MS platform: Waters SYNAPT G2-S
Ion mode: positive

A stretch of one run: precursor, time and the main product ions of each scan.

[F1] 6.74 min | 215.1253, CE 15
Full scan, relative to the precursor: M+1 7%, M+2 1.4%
mz,intensity
118.9216,490
122.0137,918
124.1425,341
136.9313,999
147.0830,606
156.0755,279
156.8883,311
215.1251,393

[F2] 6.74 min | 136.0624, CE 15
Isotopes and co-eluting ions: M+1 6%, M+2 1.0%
mz,intensity
96.9603,575
108.1575,999

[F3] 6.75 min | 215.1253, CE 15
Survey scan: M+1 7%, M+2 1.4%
mz,intensity
107.8794,549
118.9211,999
134.9445,699
141.0097,400
156.9110,500
167.9761,569

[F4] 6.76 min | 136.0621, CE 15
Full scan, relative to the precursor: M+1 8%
mz,intensity
115.0542,999
133.5724,389

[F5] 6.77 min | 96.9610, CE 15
mz,intensity
86.7138,999

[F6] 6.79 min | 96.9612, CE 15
mz,intensity
53.3232,999

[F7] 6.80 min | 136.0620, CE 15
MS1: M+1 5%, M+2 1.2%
mz,intensity
92.0238,999
136.0654,719

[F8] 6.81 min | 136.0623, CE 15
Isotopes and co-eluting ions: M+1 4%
mz,intensity
85.1745,999
93.5180,273
124.0171,868

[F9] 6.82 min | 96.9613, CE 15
mz,intensity
80.8493,999

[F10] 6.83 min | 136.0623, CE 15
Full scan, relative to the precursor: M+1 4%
mz,intensity
136.0599,999

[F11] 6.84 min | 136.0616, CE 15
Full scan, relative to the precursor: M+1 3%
mz,intensity
92.3718,801
94.0640,999

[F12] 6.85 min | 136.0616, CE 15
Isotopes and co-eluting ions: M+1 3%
mz,intensity
62.2741,999
100.4755,671
136.0607,922

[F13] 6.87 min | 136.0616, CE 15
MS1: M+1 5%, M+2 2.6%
mz,intensity
79.3082,884
111.9018,999
112.7075,517

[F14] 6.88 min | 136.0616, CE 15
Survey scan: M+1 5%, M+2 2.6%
mz,intensity
96.9597,999
113.0241,190
119.0328,266
120.0399,455

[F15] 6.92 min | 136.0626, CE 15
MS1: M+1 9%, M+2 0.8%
mz,intensity
98.9638,612
122.0960,774
136.0586,999

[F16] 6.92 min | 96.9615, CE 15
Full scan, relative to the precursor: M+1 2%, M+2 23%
mz,intensity
70.0056,999

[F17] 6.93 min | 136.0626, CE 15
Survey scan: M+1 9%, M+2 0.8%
mz,intensity
92.0236,535
98.9599,999
119.0387,706

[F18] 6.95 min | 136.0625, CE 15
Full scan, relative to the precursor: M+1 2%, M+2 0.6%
mz,intensity
98.1191,885
98.9605,681
100.1125,999
110.6549,681
123.3477,470

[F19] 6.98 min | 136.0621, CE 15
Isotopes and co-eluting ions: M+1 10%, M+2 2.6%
mz,intensity
92.0278,739
98.1589,319
98.9635,999
120.0390,300

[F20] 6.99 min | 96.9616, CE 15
mz,intensity
65.2645,166
74.3755,452
74.6749,999

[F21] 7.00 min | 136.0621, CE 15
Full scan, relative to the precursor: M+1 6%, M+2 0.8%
mz,intensity
78.0351,999
110.1175,526

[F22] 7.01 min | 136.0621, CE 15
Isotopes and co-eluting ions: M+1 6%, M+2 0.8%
mz,intensity
96.9620,999

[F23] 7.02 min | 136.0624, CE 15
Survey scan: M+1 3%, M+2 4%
mz,intensity
84.7915,999
133.8337,70

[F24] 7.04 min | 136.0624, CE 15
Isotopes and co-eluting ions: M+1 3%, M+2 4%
mz,intensity
63.1831,565
78.0965,999
98.9622,890

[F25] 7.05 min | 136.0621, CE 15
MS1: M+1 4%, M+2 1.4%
mz,intensity
136.0610,999

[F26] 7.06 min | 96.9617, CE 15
mz,intensity
88.1416,999

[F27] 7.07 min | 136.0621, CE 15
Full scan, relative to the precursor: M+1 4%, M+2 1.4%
mz,intensity
92.0255,999
96.9603,454
97.4973,878

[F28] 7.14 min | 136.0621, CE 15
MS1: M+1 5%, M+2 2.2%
mz,intensity
93.0282,999

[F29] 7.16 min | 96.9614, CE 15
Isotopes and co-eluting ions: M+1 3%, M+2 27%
mz,intensity
59.0657,999
62.7726,652
72.7820,287
81.8144,709
86.3766,257

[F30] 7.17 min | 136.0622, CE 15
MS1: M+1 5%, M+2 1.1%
mz,intensity
96.9628,999

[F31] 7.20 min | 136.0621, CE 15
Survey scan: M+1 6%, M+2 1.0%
mz,intensity
136.0593,999

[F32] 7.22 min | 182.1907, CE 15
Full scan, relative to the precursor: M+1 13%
mz,intensity
97.9710,283
122.9482,999
127.8947,239
131.0026,462
143.8969,313
152.0620,313
182.1913,518

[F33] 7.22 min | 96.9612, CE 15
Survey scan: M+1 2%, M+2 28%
mz,intensity
71.1919,583
75.4461,999
75.4569,624

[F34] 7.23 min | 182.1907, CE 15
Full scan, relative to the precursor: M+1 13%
mz,intensity
84.0810,250
97.9702,671
98.9613,796
100.1086,306
182.1946,999

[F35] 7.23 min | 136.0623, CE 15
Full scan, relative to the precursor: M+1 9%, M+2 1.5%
mz,intensity
91.0576,999

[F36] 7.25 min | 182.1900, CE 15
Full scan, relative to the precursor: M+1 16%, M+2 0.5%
mz,intensity
83.0864,702
97.9663,864
98.9842,513
118.9195,999
136.0746,513
144.8973,945
182.1927,540

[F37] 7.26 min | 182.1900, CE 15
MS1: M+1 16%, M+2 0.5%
mz,intensity
97.9690,376
100.1116,128
112.0756,183
124.9343,99
124.9458,113
182.1924,999

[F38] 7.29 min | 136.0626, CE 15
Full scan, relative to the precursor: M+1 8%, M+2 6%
mz,intensity
94.0411,536
113.1425,999
117.1546,463
131.0373,505
136.0625,366

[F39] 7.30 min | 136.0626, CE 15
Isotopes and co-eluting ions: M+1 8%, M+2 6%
mz,intensity
136.0589,999

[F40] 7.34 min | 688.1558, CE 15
mz,intensity
130.0856,76
136.0620,274
142.0860,115
261.1268,999
262.1303,185
348.0693,214
590.0746,87
609.9565,145
676.6588,91
688.1522,134

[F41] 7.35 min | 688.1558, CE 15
mz,intensity
136.0626,343
243.1157,116
261.1280,999
263.1192,57
263.1260,93
348.0669,142
348.0770,73
646.9026,63
663.5537,75
682.7899,69

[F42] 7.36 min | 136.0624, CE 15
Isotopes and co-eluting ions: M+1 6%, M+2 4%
mz,intensity
96.0439,999
136.0644,520

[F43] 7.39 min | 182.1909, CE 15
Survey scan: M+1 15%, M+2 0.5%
mz,intensity
155.1179,999
182.1921,292

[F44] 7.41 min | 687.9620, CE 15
mz,intensity
136.0624,85
136.0762,116
184.0959,76
261.1271,999
262.1246,85
348.0730,140
683.3347,73
684.5804,85
684.6304,246
684.8721,138

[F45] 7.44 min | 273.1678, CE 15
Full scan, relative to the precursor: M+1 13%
mz,intensity
112.9894,310
145.0273,203
151.9159,209
170.8716,256
172.8629,233
215.0441,221
215.1817,209
258.1124,447
270.8200,256
273.1652,999

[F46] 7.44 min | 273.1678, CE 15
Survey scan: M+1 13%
mz,intensity
128.9715,73
138.0567,161
144.8657,99
176.0811,124
190.8786,79
192.9426,76
215.8229,85
246.2115,93
270.9041,82
273.1667,999

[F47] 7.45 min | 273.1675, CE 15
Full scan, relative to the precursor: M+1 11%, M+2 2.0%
mz,intensity
90.9012,86
112.8989,57
128.8700,57
135.9664,69
165.9122,81
172.8621,152
206.0697,119
214.1238,75
217.1220,176
273.1663,999

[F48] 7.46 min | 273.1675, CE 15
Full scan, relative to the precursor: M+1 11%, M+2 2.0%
mz,intensity
114.9677,72
128.8723,98
131.0834,62
132.9029,91
173.8564,62
173.9374,95
190.8757,130
192.9401,114
231.9837,55
273.1664,999

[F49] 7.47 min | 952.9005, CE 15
mz,intensity
809.9852,751
831.7017,921
832.0323,697
846.8399,594
848.6151,658
856.0331,588
897.6770,999
914.9352,924
928.4080,827
938.9935,740

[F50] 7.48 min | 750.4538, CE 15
mz,intensity
84.0812,699
86.0980,699
129.1028,999
644.7856,646
681.5128,713
684.9001,845
705.7979,811
729.3209,792
733.2610,873
746.0244,542

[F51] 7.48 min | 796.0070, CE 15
mz,intensity
110.0722,596
120.0826,995
717.4297,813
717.9315,631
720.3710,704
747.6072,578
791.0814,756
792.7697,616
793.5306,999
793.6346,663

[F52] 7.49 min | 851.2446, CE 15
mz,intensity
110.0726,612
727.8107,718
757.6254,755
771.2235,999
805.5988,759
825.5706,746
832.1716,695
834.4458,962
837.2567,939
843.0585,856

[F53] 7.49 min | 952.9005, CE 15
mz,intensity
634.2179,811
750.7062,557
834.4546,865
883.9430,999
930.1429,595
941.7682,757
941.8888,621
941.9223,567
944.3943,582
950.5455,586

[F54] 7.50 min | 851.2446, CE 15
mz,intensity
129.1053,504
712.8295,523
757.5858,573
771.9576,681
784.5213,999
825.8408,642
829.4332,512
841.9114,826
844.5137,506
846.4482,714

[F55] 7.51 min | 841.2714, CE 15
mz,intensity
84.0809,750
129.1022,758
714.5342,579
717.4337,999
789.3244,802
790.5167,873
792.6671,671
793.5914,641
811.7529,600
821.3585,637

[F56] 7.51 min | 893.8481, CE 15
mz,intensity
84.0810,660
129.1024,999
717.4311,580
859.9491,469
880.3869,473
880.4540,588
883.4127,573
885.1879,465
889.3107,563
893.8454,662

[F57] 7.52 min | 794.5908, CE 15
mz,intensity
84.0813,768
129.1020,697
717.4292,892
763.7634,597
766.6110,889
770.5453,999
770.6694,592
772.6925,683
773.5742,578
783.9261,792

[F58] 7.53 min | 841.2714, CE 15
mz,intensity
84.0809,999
120.0814,871
129.1032,806
717.9376,727
809.0648,719
824.4967,916
837.9335,641
839.2563,637
839.3232,690
839.7426,722

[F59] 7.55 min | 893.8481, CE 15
mz,intensity
86.0976,442
129.1033,619
717.4338,443
803.1782,501
824.4993,585
824.9976,468
890.0284,536
890.5163,542
891.6645,999
893.8411,934

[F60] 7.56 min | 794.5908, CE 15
mz,intensity
84.0810,576
86.0975,941
129.1025,881
693.0600,524
717.4307,999
717.9334,722
756.4541,548
773.9749,519
777.3657,591
785.0319,665

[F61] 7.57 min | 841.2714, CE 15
mz,intensity
84.0818,515
120.0811,763
129.1030,999
699.0614,476
717.4352,503
718.4395,699
815.4924,779
825.0007,596
831.0873,547
833.7907,519

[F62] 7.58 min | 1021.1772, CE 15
mz,intensity
717.4358,293
824.5026,334
824.9962,302
980.5406,313
1003.2806,269
1007.6718,385
1015.9955,502
1019.0413,433
1019.0781,367
1021.1798,999

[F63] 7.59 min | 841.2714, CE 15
mz,intensity
84.0815,659
86.0963,529
120.0824,645
129.1030,984
699.3943,547
717.4326,719
717.9380,709
824.5009,677
838.7673,551
841.2709,999

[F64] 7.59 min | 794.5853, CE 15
mz,intensity
84.0807,758
120.0814,576
129.1020,999
550.3362,465
574.8669,448
699.3973,549
717.4326,688
717.9307,586
781.9326,432
792.7578,716

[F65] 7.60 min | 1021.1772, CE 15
mz,intensity
556.2676,336
717.4350,371
717.9330,395
825.0005,365
1010.7991,342
1011.3362,318
1012.4965,377
1017.8491,618
1019.0147,603
1021.1788,999

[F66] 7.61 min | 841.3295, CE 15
mz,intensity
84.0810,869
86.0971,669
129.1026,999
717.4305,731
717.9349,719
724.5889,830
804.2267,923
812.8862,831
814.7763,853
825.0015,953

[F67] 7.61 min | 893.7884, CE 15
mz,intensity
129.1027,999
718.4362,638
824.4987,756
884.0414,742
884.8238,800
890.1959,674
890.9223,915
891.5333,645
891.6646,692
891.9274,954

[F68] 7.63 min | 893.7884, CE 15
mz,intensity
84.0815,459
129.1027,687
717.4360,522
761.8618,521
824.9992,792
885.8275,487
886.6795,665
888.2211,552
888.4411,873
893.7817,999

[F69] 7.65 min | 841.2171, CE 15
mz,intensity
129.1028,855
631.9080,556
717.4319,518
821.2706,858
824.9981,786
827.3613,535
830.0816,999
838.3839,638
839.2698,857
839.4364,634

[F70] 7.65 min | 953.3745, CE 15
mz,intensity
129.1028,243
631.4081,219
717.4360,259
824.9983,427
926.4586,249
940.9636,358
949.4492,304
949.8204,340
950.5292,263
953.3675,999

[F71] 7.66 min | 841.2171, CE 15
mz,intensity
120.0813,646
129.1036,707
717.4343,999
717.9374,579
741.9223,575
824.4378,785
831.3247,594
839.0197,581
839.4407,798
839.5224,581

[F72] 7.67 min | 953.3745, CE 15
mz,intensity
825.0032,425
937.5013,432
941.9670,354
942.1384,450
944.3658,434
945.6075,412
950.9914,537
951.0272,421
951.4217,840
953.3683,999

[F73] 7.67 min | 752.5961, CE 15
mz,intensity
84.0810,799
86.0973,931
129.1034,924
693.2828,584
717.4255,848
717.9370,744
724.5020,999
742.9265,861
747.8347,713
750.8051,684

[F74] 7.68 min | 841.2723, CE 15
mz,intensity
84.0817,762
708.4271,844
745.0255,999
749.9521,893
762.2932,798
788.4803,800
796.7400,848
812.9267,879
831.7401,810
836.3836,891

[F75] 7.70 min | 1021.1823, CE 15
mz,intensity
964.9975,510
966.1401,721
993.0875,659
993.3707,514
994.7704,528
1009.2517,524
1013.6130,539
1019.1041,615
1019.5400,999
1021.1755,794

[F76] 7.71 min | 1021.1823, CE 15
mz,intensity
664.6218,575
813.6657,723
832.5087,604
985.8353,539
1005.3202,516
1006.7151,472
1010.5001,494
1011.6231,497
1014.3218,499
1019.6318,999

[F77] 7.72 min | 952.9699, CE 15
mz,intensity
803.9567,905
820.4566,982
836.7360,893
913.8036,910
915.8495,964
921.0192,999
924.2499,915
933.9160,877
949.7915,922
950.7916,927

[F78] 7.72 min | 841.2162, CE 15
mz,intensity
86.0969,874
120.0802,699
129.1030,757
699.7283,687
717.4331,964
773.6893,743
820.8183,999
825.0013,925
830.5164,763
832.4370,926

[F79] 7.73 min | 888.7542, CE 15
mz,intensity
129.1030,365
672.3489,475
823.7966,999
837.1589,377
844.0868,491
852.5673,393
861.4727,394
881.7018,506
885.8058,462
886.6009,413

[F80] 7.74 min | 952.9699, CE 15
mz,intensity
129.1032,757
849.0291,660
891.9271,806
901.2063,999
926.7133,724
940.3830,870
942.0853,974
943.1575,729
951.2123,852
951.4243,673

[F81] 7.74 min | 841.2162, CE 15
mz,intensity
86.0964,581
120.0809,646
129.1024,932
706.8268,641
784.7503,637
811.1273,913
824.4996,741
826.0502,566
828.9890,657
837.1166,999

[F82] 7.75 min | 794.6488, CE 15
mz,intensity
86.0974,435
120.0815,886
129.1026,999
136.0755,534
715.8666,433
717.4350,430
717.9359,766
743.3827,474
782.8596,451
791.6039,505

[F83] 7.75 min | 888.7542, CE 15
mz,intensity
820.8499,425
868.5165,438
876.3312,540
880.4516,711
885.7953,472
886.0733,499
886.0908,463
886.6420,608
886.6736,504
887.1096,999

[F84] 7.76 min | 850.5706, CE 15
mz,intensity
70.0654,385
86.0969,393
136.0761,496
773.7515,393
784.7563,445
809.8083,545
834.6024,500
838.8227,538
842.3047,457
846.9351,999

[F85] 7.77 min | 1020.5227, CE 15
mz,intensity
925.3138,603
951.2155,694
987.0121,776
994.8576,657
1008.2433,609
1011.0033,654
1012.3215,563
1013.2175,569
1015.5348,999
1018.5621,789

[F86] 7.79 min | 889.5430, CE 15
mz,intensity
120.0821,709
778.6453,691
801.5675,885
854.6041,570
862.2357,576
870.8357,697
875.6311,619
879.5632,889
881.9551,756
887.3334,999

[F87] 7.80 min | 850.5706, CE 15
mz,intensity
129.1030,735
766.5532,671
766.8693,956
812.3322,656
813.8632,706
823.1060,648
828.1086,854
828.9333,999
840.7759,823
845.4366,753

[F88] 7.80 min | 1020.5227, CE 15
mz,intensity
956.8160,651
958.1443,665
961.0416,684
977.8173,999
987.7972,527
993.8499,601
998.3135,684
1015.7753,553
1016.2870,669
1018.5896,549

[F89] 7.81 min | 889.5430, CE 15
mz,intensity
136.0768,735
787.7224,848
807.1836,685
833.2966,634
859.9926,999
869.0167,616
871.7051,886
880.3460,778
883.1857,900
884.0206,688

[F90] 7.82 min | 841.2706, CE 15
mz,intensity
55.0469,509
84.0814,569
129.1029,608
136.0473,702
200.0435,600
776.2019,650
788.9266,738
800.2263,531
822.4739,999
824.2722,502

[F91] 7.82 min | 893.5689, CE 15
mz,intensity
129.1026,822
803.9838,844
848.6451,629
880.3590,856
881.9198,631
882.7795,858
883.2203,683
885.1653,673
886.9402,999
891.9010,716

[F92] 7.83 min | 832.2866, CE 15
mz,intensity
129.1033,518
136.0755,504
740.9470,999
766.2959,544
766.6753,521
788.3969,532
797.0347,537
816.6285,544
816.9000,877
824.3984,629

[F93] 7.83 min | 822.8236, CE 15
mz,intensity
86.0973,773
120.0815,931
136.0763,872
685.6616,820
709.5320,761
806.4796,937
809.7304,999
816.9919,739
817.5354,737
820.0115,856

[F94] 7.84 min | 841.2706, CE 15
mz,intensity
84.0803,608
86.0965,797
120.0810,708
129.1039,999
136.0757,820
806.5796,673
810.8106,707
812.6910,685
830.3378,879
831.6296,725

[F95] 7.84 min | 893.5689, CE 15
mz,intensity
129.1021,793
856.7112,999
860.5350,986
876.4338,739
882.4683,832
882.6873,899
890.1783,842
891.0903,800
891.8039,735
892.0425,950

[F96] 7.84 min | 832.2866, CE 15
mz,intensity
84.0813,550
110.0721,613
120.0808,999
129.1036,730
776.7501,655
778.0219,629
778.7778,543
816.4402,932
826.6934,584
827.6153,787

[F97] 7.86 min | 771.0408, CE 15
mz,intensity
55.9156,722
75.9654,619
84.0809,635
86.0965,615
107.9562,794
129.1028,999
436.3142,622
696.7980,828
748.8625,884
761.4435,669

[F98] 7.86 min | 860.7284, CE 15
mz,intensity
120.0817,534
129.1035,540
136.0761,628
715.5513,999
749.2278,502
777.2740,555
779.4995,517
800.0306,571
848.2332,496
858.0269,820

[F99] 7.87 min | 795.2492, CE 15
mz,intensity
84.0446,558
84.0807,999
86.0967,748
120.0800,544
129.1027,996
136.0755,785
159.0924,569
643.5549,754
773.2878,493
792.4036,600

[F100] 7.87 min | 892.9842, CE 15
mz,intensity
84.0813,595
129.1027,963
788.1109,760
832.2450,912
864.9251,798
868.5991,568
879.3668,558
883.8193,545
884.2144,999
890.9057,604
